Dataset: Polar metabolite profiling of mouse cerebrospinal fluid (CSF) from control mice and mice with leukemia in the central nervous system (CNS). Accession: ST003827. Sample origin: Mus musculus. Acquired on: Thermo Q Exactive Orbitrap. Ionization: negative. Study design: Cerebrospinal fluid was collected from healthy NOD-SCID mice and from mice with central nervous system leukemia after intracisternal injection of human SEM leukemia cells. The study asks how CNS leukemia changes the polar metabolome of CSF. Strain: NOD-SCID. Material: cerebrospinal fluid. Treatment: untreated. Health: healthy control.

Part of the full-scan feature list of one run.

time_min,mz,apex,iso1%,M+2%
10.87,145.014,1.7e7,-,-
10.89,422.039,1.0e7,15,-
10.90,105.019,3.1e8,-,-
10.90,179.056,3.1e7,-,-
10.90,192.051,1.6e7,6,-
10.95,106.996,1.6e7,-,-
10.98,135.030,3.8e8,-,-
10.98,393.012,1.8e8,13,3
10.98,392.016,4.5e7,-,-
10.98,88.988,6.8e6,-,-
11.00,217.035,7.6e6,9,-
11.03,379.033,1.4e7,13,-
11.03,135.024,6.1e6,-,-
11.08,424.026,6.8e7,-,-
11.08,208.018,2.2e7,-,-
11.11,135.030,1.3e9,-,-
11.11,207.015,3.2e8,-,-
11.11,415.037,1.8e7,18,5
11.11,137.034,1.4e7,-,-
11.11,311.062,1.1e7,-,-
11.13,136.033,6.2e7,-,-
11.13,135.035,1.0e7,-,-
11.13,135.034,7.3e6,-,-
11.16,425.027,1.9e7,-,-
11.16,88.988,7.6e6,-,-
11.16,117.019,7.4e6,-,-
11.19,106.996,1.5e7,-,-
11.21,423.023,4.8e8,-,-
11.21,422.027,1.2e8,-,-
11.21,273.025,1.3e7,14,-
11.24,128.035,2.2e7,-,-
11.27,88.988,8.2e6,-,-
11.32,394.966,1.1e8,15,10
11.32,163.025,2.6e7,-,-
11.32,75.009,1.4e7,-,-
11.32,306.985,1.3e7,13,8
11.32,94.981,1.0e7,-,-
11.32,351.038,8.1e6,8,-
11.32,257.981,6.0e6,-,-
11.40,123.999,8.4e6,-,-
11.43,106.996,1.7e7,-,-
11.43,88.988,8.8e6,-,-
11.45,94.981,9.9e6,-,-
11.55,394.966,4.8e7,16,8
11.56,118.999,1.3e8,3,1
11.59,335.007,1.0e8,11,3
11.59,334.011,2.6e7,-,-
11.59,246.990,2.2e7,7,2
11.59,128.035,1.9e7,-,-
11.67,94.981,1.1e7,-,-
11.69,145.014,1.6e7,-,-
11.72,394.966,1.9e8,15,8
11.72,306.986,2.0e7,13,8
11.72,362.993,8.4e6,13,67
11.72,257.982,7.0e6,-,-
11.75,425.039,4.8e7,13,-
11.75,424.042,1.2e7,-,-
11.75,123.999,9.0e6,-,-
11.75,337.022,7.1e6,-,-
11.77,165.041,1.7e8,5,1
11.77,209.030,1.2e8,6,2
11.77,427.054,5.5e7,15,4
11.77,394.966,4.9e7,17,9
11.77,88.988,4.1e7,-,-
11.77,147.030,1.9e7,-,-
11.77,426.058,1.4e7,-,-
11.80,279.036,5.9e6,-,-
11.85,307.012,9.4e7,8,3
11.85,306.015,2.2e7,-,-
11.85,304.996,1.3e7,10,2
11.91,88.988,3.3e8,2,1
11.91,220.940,8.2e7,-,-
11.93,394.966,5.1e7,15,9
11.93,148.955,1.7e7,-,-
11.93,233.011,8.9e6,10,-
11.93,306.986,5.8e6,12,8
11.96,298.917,3.6e7,-,-
11.99,88.988,3.0e8,-,-
11.99,123.999,7.9e6,-,-
12.12,235.010,3.6e7,7,2
12.12,138.971,2.2e7,-,-
12.12,128.035,1.5e7,-,-
12.12,232.046,1.2e7,9,-
12.15,96.960,2.4e7,-,-
12.15,194.928,1.2e7,-,-
12.15,276.036,5.7e6,8,-
12.17,394.966,4.8e7,16,9
12.17,423.023,6.3e6,21,-
12.20,192.023,7.6e6,-,-
12.23,191.020,1.2e8,-,-
12.25,88.988,3.8e7,-,-
12.25,394.966,2.9e7,16,-
12.25,173.009,2.1e7,-,-
12.25,111.009,1.1e7,-,-
12.28,123.999,1.2e7,-,-
12.36,145.014,1.6e7,-,-
12.39,135.030,7.1e7,-,-
12.39,207.015,9.2e6,-,-
12.39,163.025,8.7e6,5,-
12.42,248.041,2.4e7,-,-
12.44,394.966,1.2e8,18,9
12.44,306.986,1.2e7,12,9
12.44,145.014,1.3e7,-,-
12.44,204.051,1.0e7,8,-
12.44,155.993,5.8e6,-,-
12.50,128.035,1.4e7,-,-
12.58,135.030,5.9e7,-,-
12.60,123.999,1.3e7,-,-
12.63,197.987,1.4e8,-,-
12.63,153.997,1.2e8,7,-
12.63,106.996,2.7e7,7,-
12.63,199.983,6.6e6,8,-
12.66,198.990,1.1e7,-,-
12.66,116.983,6.2e6,-,-
12.71,307.031,3.2e7,-,-
12.77,394.966,4.6e7,16,9
12.87,337.042,1.8e7,13,3
12.87,394.966,4.6e7,-,-
12.87,128.035,1.3e7,-,-
12.90,105.019,3.3e7,-,-
12.95,394.966,8.7e7,15,8
12.95,306.986,7.6e6,13,9
13.01,105.019,3.2e7,-,-
13.03,116.983,6.5e7,-,-
13.17,105.019,3.0e7,-,-
13.24,307.031,1.4e7,-,-
13.25,277.020,7.8e6,-,-
13.28,394.966,3.8e7,15,8
13.33,135.030,5.4e7,-,-
13.33,189.004,8.9e6,-,-
13.41,105.019,2.8e7,-,-
13.46,337.042,1.6e7,-,-
13.46,347.026,1.1e7,-,-
13.57,105.019,2.8e7,-,-
13.68,173.105,1.1e7,6,-
13.74,394.966,4.3e7,16,8
13.74,105.019,2.8e7,-,-
13.87,373.042,1.3e7,-,-
14.39,105.019,2.5e7,-,-
14.47,394.966,7.3e7,15,8
14.47,306.986,7.6e6,12,9
14.49,105.019,2.4e7,-,-
14.76,394.966,4.8e7,15,8
14.76,135.030,4.1e7,-,-
14.87,105.019,2.4e7,-,-
14.90,94.981,1.4e7,-,-
14.93,135.030,4.0e7,-,-
14.93,145.014,7.9e6,-,-
14.93,128.035,7.8e6,-,-
15.12,394.966,5.1e7,16,8
15.36,394.966,7.1e7,16,8
15.50,129.019,5.8e6,-,-
15.52,94.981,1.3e7,-,-
15.60,410.961,9.7e6,16,7
15.63,153.997,2.8e7,-,-
15.63,105.019,2.3e7,-,-
15.66,394.966,9.6e7,16,8
15.66,306.986,9.3e6,13,9
15.71,135.030,3.6e7,-,-
15.71,105.019,2.2e7,-,-
15.71,128.035,7.1e6,-,-
16.04,135.030,3.4e7,-,-
16.04,94.981,1.3e7,-,-
16.04,128.035,6.5e6,-,-
16.07,394.966,2.7e7,15,8
16.15,135.030,3.3e7,-,-
16.31,105.019,1.9e7,-,-
16.39,105.019,2.1e7,-,-
16.39,128.035,6.0e6,-,-
16.53,105.019,1.9e7,-,-
16.55,94.981,1.2e7,-,-
16.61,394.966,8.3e7,16,8
16.61,306.986,8.5e6,12,9
16.61,145.014,7.4e6,-,-
16.82,94.981,1.2e7,-,-
16.99,162.960,8.0e7,-,-
17.15,140.978,8.5e6,-,-
17.15,206.950,7.2e6,-,-
17.17,166.957,4.1e7,-,-
17.17,94.981,8.3e6,-,-
17.20,162.960,1.9e8,-,-
17.20,228.932,1.7e8,-,-
17.20,334.897,1.3e8,-,-
17.20,294.904,9.9e7,-,-
17.20,188.939,6.1e7,-,-
17.20,122.968,5.9e7,1,-
17.20,312.914,8.9e6,4,-
17.23,100.986,5.6e7,-,-
17.23,184.968,1.5e7,-,-
17.23,80.012,1.4e7,-,-
17.23,738.760,6.4e6,-,-
17.25,612.799,3.8e7,-,-
17.25,718.764,1.4e7,-,-
17.25,685.779,7.2e6,-,-
17.28,400.869,1.4e8,5,2
17.28,440.861,6.0e7,-,-
17.28,367.883,4.7e7,-,-
17.28,506.832,3.8e7,-,-
17.28,546.825,2.8e7,-,-
17.28,824.729,2.6e7,-,-
